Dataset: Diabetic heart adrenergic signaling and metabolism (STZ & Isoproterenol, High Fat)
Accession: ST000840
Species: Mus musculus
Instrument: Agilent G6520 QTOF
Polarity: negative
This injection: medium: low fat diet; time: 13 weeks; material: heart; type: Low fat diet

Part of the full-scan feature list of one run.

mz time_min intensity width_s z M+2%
318.046 5.07 2.6e3 31 1 39
821.504 5.07 1.3e3 31 - -
237.167 5.07 1.1e3 7 - -
201.136 5.07 1.1e3 7 - -
862.521 5.07 8.6e2 28 - -
125.010 5.07 7.5e2 30 - -
436.145 5.09 1.8e3 30 - -
834.499 5.09 1.1e3 31 - -
343.238 5.11 1.0e3 6 - -
837.516 5.12 2.1e3 106 - -
962.608 5.12 2.1e3 47 - -
340.026 5.12 1.2e3 30 - -
413.134 5.12 1.1e3 17 - -
241.079 5.12 1.1e3 19 - -
312.212 5.12 1.1e3 20 - -
822.515 5.12 9.0e2 13 - -
763.535 5.12 7.6e2 19 - -
892.549 5.14 2.7e3 79 - -
241.182 5.14 1.6e3 4 - -
220.134 5.14 1.6e3 17 - -
937.971 5.14 8.5e2 38 - -
535.470 5.14 8.4e2 28 - -
212.055 5.16 1.5e3 37 - -
237.160 5.16 1.1e3 8 - -
251.184 5.16 1.1e3 22 - -
236.092 5.17 1.9e3 17 - -
168.008 5.17 1.3e3 70 - -
749.413 5.17 7.6e2 31 - -
961.606 5.19 3.5e3 48 - -
413.138 5.19 1.0e3 7 - -
241.081 5.19 9.2e2 24 - -
97.021 5.19 9.0e2 54 - -
299.073 5.21 3.5e3 54 1 -
147.986 5.21 7.8e2 28 - -
680.591 5.21 7.7e2 51 - -
891.562 5.22 2.9e3 70 - -
797.503 5.22 8.0e2 51 - -
937.964 5.22 8.0e2 14 - -
269.209 5.24 2.6e3 16 - -
1159.953 5.24 1.0e3 285 - -
199.157 5.26 1.5e3 13 - -
778.509 5.26 9.5e2 7 - -
978.944 5.27 2.4e3 11 - -
751.501 5.29 2.4e3 16 - -
465.139 5.29 9.9e2 7 - -
141.007 5.29 8.6e2 44 - -
239.062 5.31 1.0e3 11 - -
642.530 5.31 8.0e2 59 - -
343.232 5.32 1.7e3 24 1 -
285.192 5.34 1.0e3 12 - -
832.595 5.34 9.5e2 37 1 -
700.502 5.34 9.3e2 80 - -
379.340 5.36 1.5e3 37 1 -
214.139 5.36 1.1e3 24 - -
306.040 5.36 9.5e2 13 - -
174.014 5.36 9.2e2 8 - -
494.037 5.36 8.0e2 33 - -
761.469 5.37 1.9e3 39 - -
1130.556 5.37 1.7e3 31 - -
938.964 5.37 7.4e2 46 - -
183.128 5.39 1.5e3 28 - -
1075.616 5.39 1.2e3 12 - -
550.143 5.39 9.7e2 18 - -
842.926 5.39 8.0e2 6 - -
1051.024 5.39 8.0e2 8 - -
480.062 5.41 8.7e2 29 - -
825.518 5.41 8.4e2 10 - -
912.594 5.42 3.3e3 39 - -
436.081 5.42 2.5e3 29 1 -
269.213 5.42 1.8e3 9 - -
237.173 5.42 1.3e3 37 - -
1132.563 5.42 1.2e3 42 - -
173.113 5.42 1.0e3 6 - -
1051.033 5.42 9.0e2 7 - -
257.220 5.44 1.5e3 22 - -
737.506 5.44 1.0e3 33 1 55
478.064 5.46 1.9e3 35 - -
270.067 5.46 1.4e3 39 - -
820.509 5.46 9.4e2 29 - -
763.530 5.46 8.0e2 11 - -
920.599 5.46 7.5e2 38 - -
177.031 5.47 1.5e3 45 - -
542.122 5.47 1.2e3 27 - -
913.596 5.47 1.2e3 47 - -
751.509 5.49 2.2e3 8 - -
1109.575 5.49 1.4e3 33 1 -
149.037 5.49 1.2e3 38 - -
285.257 5.49 7.7e2 15 - -
185.140 5.49 7.4e2 6 - -
284.104 5.51 1.5e3 6 - -
893.548 5.51 1.4e3 85 - -
1131.561 5.51 1.1e3 35 - -
343.104 5.51 1.0e3 12 - -
117.066 5.51 8.6e2 16 - -
241.200 5.52 1.7e3 11 - -
680.591 5.52 8.6e2 28 1 -
391.270 5.52 8.1e2 37 - -
862.538 5.52 7.8e2 26 - -
1133.566 5.52 7.4e2 40 - -
306.034 5.54 1.4e3 17 - -
537.137 5.54 1.2e3 34 - -
638.228 5.54 9.8e2 29 - -
501.220 5.54 9.2e2 16 - -
633.042 5.54 7.7e2 31 - -
573.089 5.56 3.7e3 30 - -
354.329 5.56 2.0e3 34 - -
777.512 5.56 1.9e3 9 - -
1099.615 5.56 1.1e3 35 - -
778.506 5.56 1.0e3 20 - -
888.575 5.57 8.1e2 16 - -
198.997 5.57 7.8e2 12 - -
291.152 5.59 3.7e3 30 - -
1108.572 5.59 2.1e3 37 - -
710.160 5.59 1.4e3 28 - -
221.067 5.59 1.4e3 11 - -
269.219 5.59 1.3e3 8 - -
212.061 5.59 8.8e2 14 - -
752.505 5.59 7.9e2 6 - -
848.168 5.61 7.7e2 33 1 -
761.544 5.62 1.7e3 39 - -
1098.614 5.62 1.6e3 36 - -
919.594 5.62 1.3e3 38 - -
343.108 5.62 1.2e3 19 - -
1111.581 5.62 9.4e2 37 - -
169.112 5.64 3.2e3 37 - -
696.233 5.64 2.0e3 9 - -
609.166 5.64 1.9e3 45 1 -
80.019 5.64 1.2e3 35 - -
349.063 5.64 1.1e3 35 - -
211.117 5.64 1.0e3 6 - -
778.516 5.64 9.2e2 9 - -
737.499 5.67 1.2e3 26 1 -
442.108 5.67 1.1e3 36 - -
842.938 5.67 8.0e2 14 - -
847.168 5.69 1.5e3 32 - -
631.045 5.69 1.4e3 40 - -
522.467 5.69 1.3e3 53 1 -
201.133 5.69 7.5e2 16 - -
718.214 5.70 2.6e3 34 1 -
696.229 5.70 2.1e3 30 1 -
351.212 5.70 1.7e3 31 - -
341.090 5.70 1.5e3 18 - -
574.091 5.70 1.3e3 27 - -
328.016 5.70 1.1e3 43 - -
228.191 5.70 8.4e2 10 - -
285.190 5.70 8.0e2 8 - -
615.070 5.72 3.6e3 34 1 40
1056.601 5.72 1.4e3 38 1 45
720.444 5.72 9.7e2 56 - -
391.267 5.72 8.6e2 7 - -
306.038 5.74 1.5e3 24 - -
1106.559 5.74 1.1e3 47 1 -
727.430 5.74 7.9e2 8 1 -
208.057 5.75 8.0e2 12 - -
316.241 5.79 3.7e3 24 - -
1075.612 5.79 2.1e3 40 - -
342.988 5.79 1.1e3 48 - -
472.158 5.79 9.6e2 14 - -
680.596 5.79 7.4e2 14 - -
353.215 5.80 9.2e2 42 - -
720.458 5.82 1.1e3 25 - -
1085.576 5.82 1.1e3 36 - -
616.072 5.82 1.0e3 17 - -
857.332 5.82 9.4e2 20 - -
874.561 5.82 8.8e2 6 - -
173.107 5.84 3.6e3 20 1 -
326.019 5.84 2.6e3 46 - -
465.137 5.84 1.4e3 50 - -
120.030 5.84 1.1e3 28 - -
776.168 5.84 8.1e2 31 - -
314.224 5.84 7.5e2 25 - -
769.479 5.85 2.9e3 37 - -
134.016 5.85 1.3e3 36 - -
762.494 5.85 1.3e3 6 - -
658.544 5.85 7.3e2 13 - -
486.117 5.87 3.4e3 38 1 41
290.045 5.87 1.1e3 27 - -
167.096 5.87 1.0e3 16 - -
215.020 5.87 1.0e3 83 - -
1060.580 5.87 9.3e2 26 - -
1086.581 5.87 8.7e2 40 1 -
127.103 5.87 7.7e2 12 - -
464.135 5.89 3.4e3 35 - -
313.223 5.89 2.8e3 36 - -
239.064 5.89 1.1e3 35 - -
349.058 5.89 1.1e3 16 - -
810.494 5.89 1.0e3 44 1 -
161.035 5.89 8.3e2 36 - -
862.528 5.89 7.5e2 31 - -
822.523 5.89 7.5e2 21 - -
340.990 5.90 2.9e3 49 - -
243.182 5.90 1.2e3 32 - -
171.090 5.90 1.1e3 6 - -
203.117 5.90 7.8e2 14 - -
465.143 5.92 1.7e3 22 - -
558.441 5.92 1.6e3 56 1 -
1084.572 5.92 1.5e3 42 - -
208.059 5.92 8.5e2 58 - -
778.514 5.92 8.4e2 8 - -
237.170 5.92 8.2e2 28 - -
466.133 5.94 1.8e3 30 1 -
171.001 5.94 1.2e3 15 - -
727.429 5.94 9.5e2 7 1 -
384.969 5.94 9.1e2 38 - -
157.003 5.95 2.2e3 33 - -
719.445 5.95 2.1e3 95 - -
442.113 5.95 8.2e2 43 - -
1024.598 5.97 2.5e3 31 - -
582.487 5.97 9.6e2 51 - -
147.076 5.97 9.4e2 41 - -
285.188 5.97 9.1e2 11 - -
726.506 5.97 8.8e2 24 - -
281.382 5.97 7.7e2 7 - -
1026.606 5.97 7.6e2 31 - -
846.545 5.97 7.5e2 20 - -
207.001 5.99 2.4e3 14 1 -
271.087 6.00 1.5e3 68 - -
198.060 6.00 1.2e3 56 - -
429.354 6.00 1.0e3 37 - -
737.489 6.00 9.4e2 32 - -
146.016 6.00 8.5e2 15 - -
254.207 6.00 8.5e2 33 - -
1025.602 6.02 1.7e3 32 - -
385.202 6.02 9.5e2 13 - -
846.532 6.02 9.4e2 9 - -
1015.960 6.02 7.3e2 92 - -
695.438 6.04 1.4e3 53 - -
185.107 6.04 1.3e3 10 - -
346.998 6.04 9.5e2 25 - -
359.098 6.04 8.7e2 8 - -
781.522 6.05 1.4e3 65 - -
753.461 6.05 1.3e3 44 - -
382.973 6.05 1.3e3 60 - -
171.125 6.05 1.1e3 52 - -
134.022 6.05 9.5e2 11 - -
141.009 6.07 9.7e2 37 - -
888.586 6.07 7.7e2 62 - -
696.441 6.09 8.6e2 28 - -
222.076 6.10 1.7e3 16 - -
307.248 6.10 1.2e3 36 - -
385.206 6.10 1.0e3 22 - -
764.515 6.10 1.0e3 26 - -
893.559 6.10 9.0e2 17 - -
824.515 6.12 3.4e3 91 - -
196.063 6.12 2.8e3 57 - -
680.589 6.12 9.0e2 58 - -
721.452 6.14 2.6e3 60 1 -
627.472 6.14 1.9e3 44 - -
874.560 6.14 1.0e3 12 - -
839.528 6.14 9.3e2 39 - -
220.106 6.15 3.3e3 55 - -
769.500 6.15 1.5e3 7 - -
393.356 6.17 2.4e3 46 - -
748.478 6.17 2.1e3 45 - -
825.512 6.17 2.0e3 57 - -
285.191 6.17 1.2e3 16 - -
208.059 6.17 8.9e2 29 - -
812.502 6.19 2.7e3 69 - -
851.545 6.19 2.4e3 82 - -
842.934 6.19 1.0e3 19 - -
213.137 6.19 7.6e2 15 - -
760.458 6.20 1.1e3 8 - -
780.520 6.22 2.7e3 66 - -
247.027 6.22 8.8e2 5 - -
736.458 6.24 1.2e3 83 - -
628.479 6.24 9.4e2 33 - -
876.524 6.25 1.1e3 48 - -
775.504 6.25 1.0e3 12 - -
752.507 6.25 8.4e2 49 - -
213.133 6.25 8.2e2 9 - -
199.157 6.25 7.6e2 13 - -
155.097 6.27 2.0e3 28 - -
101.017 6.27 9.1e2 46 - -
165.081 6.29 1.5e3 21 - -
887.589 6.30 1.2e3 78 - -
764.502 6.30 1.0e3 41 - -
842.917 6.32 7.5e2 11 - -
870.541 6.33 1.4e3 6 - -
92.921 6.33 9.0e2 26 - -
871.587 6.33 7.9e2 13 - -
343.107 6.35 2.0e3 53 - -
791.523 6.35 1.4e3 43 - -
730.461 6.35 1.3e3 56 - -
391.269 6.35 9.1e2 53 - -
761.517 6.35 8.6e2 13 - -
858.545 6.37 8.7e2 26 - -
698.458 6.38 3.0e3 72 - -
160.089 6.38 8.9e2 43 - -
241.204 6.38 8.3e2 19 - -
112.045 6.38 7.9e2 7 - -
822.526 6.40 1.2e3 46 - -
882.508 6.40 1.1e3 17 1 -
672.442 6.42 9.8e2 49 - -
772.491 6.43 3.6e3 61 - -
729.465 6.43 7.5e2 33 - -
853.538 6.45 1.4e3 80 - -
243.182 6.45 7.6e2 11 - -
258.907 6.47 7.7e2 26 - -
242.067 6.47 7.6e2 15 - -
379.071 6.48 3.7e3 121 - -
773.500 6.48 2.4e3 57 - -
813.505 6.48 1.5e3 64 - -
247.029 6.48 9.2e2 17 - -
815.513 6.48 7.5e2 13 - -
852.538 6.50 2.5e3 93 - -
874.535 6.50 7.5e2 12 - -
855.498 6.50 7.5e2 13 1 -
110.968 6.52 1.5e3 16 - -
880.541 6.52 9.3e2 52 - -
775.506 6.53 9.9e2 12 - -
368.344 6.55 2.4e3 50 - -
159.092 6.55 2.4e3 21 - -
271.086 6.55 1.4e3 43 - -
173.072 6.55 1.3e3 16 - -
775.495 6.55 1.1e3 31 - -
627.474 6.55 9.1e2 20 - -
756.519 6.57 3.3e3 72 1 -
781.514 6.57 1.1e3 14 - -
724.472 6.60 1.3e3 81 - -
693.420 6.60 1.2e3 58 - -
221.057 6.60 9.9e2 8 - -
313.219 6.60 9.2e2 19 - -
635.183 6.60 8.4e2 29 - -
768.519 6.62 2.5e3 101 - -
727.500 6.62 1.0e3 10 - -
796.504 6.63 1.5e3 93 - -
223.015 6.63 9.0e2 48 - -
878.549 6.65 1.5e3 62 - -
465.139 6.65 9.8e2 4 - -
826.521 6.67 3.3e3 101 - -
814.515 6.67 1.5e3 82 1 -
277.204 6.67 9.9e2 8 - -
803.519 6.67 7.8e2 6 - -
699.462 6.68 1.1e3 74 - -
313.223 6.68 8.8e2 18 - -
854.530 6.70 1.4e3 51 - -
769.518 6.70 1.3e3 47 - -
744.483 6.70 9.0e2 37 - -
157.075 6.70 7.9e2 15 - -
795.502 6.72 3.8e3 86 - -
671.439 6.72 2.1e3 72 - -
288.211 6.72 8.1e2 18 - -
465.146 6.73 9.9e2 10 - -
378.070 6.75 1.2e3 10 - -
782.533 6.77 1.7e3 74 - -
797.504 6.77 9.1e2 60 - -
871.563 6.77 8.4e2 9 - -
442.119 6.77 7.5e2 16 - -
854.535 6.78 1.5e3 8 - -
839.525 6.78 9.7e2 82 - -
801.511 6.78 9.5e2 15 - -
173.105 6.80 1.6e3 20 - -
331.246 6.80 1.6e3 33 - -
141.082 6.82 1.4e3 21 - -
201.101 6.82 7.9e2 12 - -
731.461 6.82 7.8e2 26 - -
137.015 6.83 1.8e3 13 - -
825.546 6.83 1.2e3 28 - -
822.531 6.83 1.1e3 28 - -
804.535 6.83 9.0e2 11 - -
305.038 6.83 7.9e2 12 - -
827.523 6.85 1.7e3 105 - -
723.467 6.87 1.9e3 82 - -
208.059 6.87 9.8e2 30 - -
781.516 6.87 8.6e2 27 - -
277.202 6.88 1.0e3 35 - -
847.589 6.88 9.9e2 23 - -
803.513 6.88 7.6e2 20 - -
378.074 6.88 7.6e2 11 - -
726.510 6.90 2.3e3 117 - -
227.187 6.90 1.4e3 71 - -
858.505 6.92 1.0e3 12 - -
800.511 6.93 1.6e3 48 - -
330.227 6.93 9.9e2 21 - -
247.031 6.93 8.5e2 20 - -
855.532 6.93 7.5e2 19 - -
211.068 6.95 2.0e3 147 1 -
838.523 6.95 1.8e3 138 - -
258.906 6.95 1.1e3 12 - -
442.111 6.95 1.0e3 21 - -
730.469 6.95 7.7e2 4 - -
171.093 6.96 3.6e3 21 - -
778.532 6.96 1.1e3 68 - -
753.444 6.96 8.8e2 10 - -
331.241 6.98 2.1e3 18 - -
238.011 6.98 1.4e3 25 - -
600.211 6.98 1.0e3 38 1 -
804.523 6.98 9.1e2 25 - -
682.561 6.98 7.7e2 67 - -
620.572 7.00 1.1e3 148 1 -
670.559 7.00 8.9e2 34 - -
305.042 7.00 7.5e2 14 - -
806.525 7.01 1.6e3 65 - -
642.531 7.01 8.2e2 37 1 -
730.462 7.01 7.4e2 23 - -
738.478 7.03 1.5e3 102 - -
188.007 7.03 1.0e3 33 - -
991.917 7.03 8.6e2 186 - -
303.035 7.03 7.9e2 21 - -
647.291 7.05 3.4e3 29 1 -
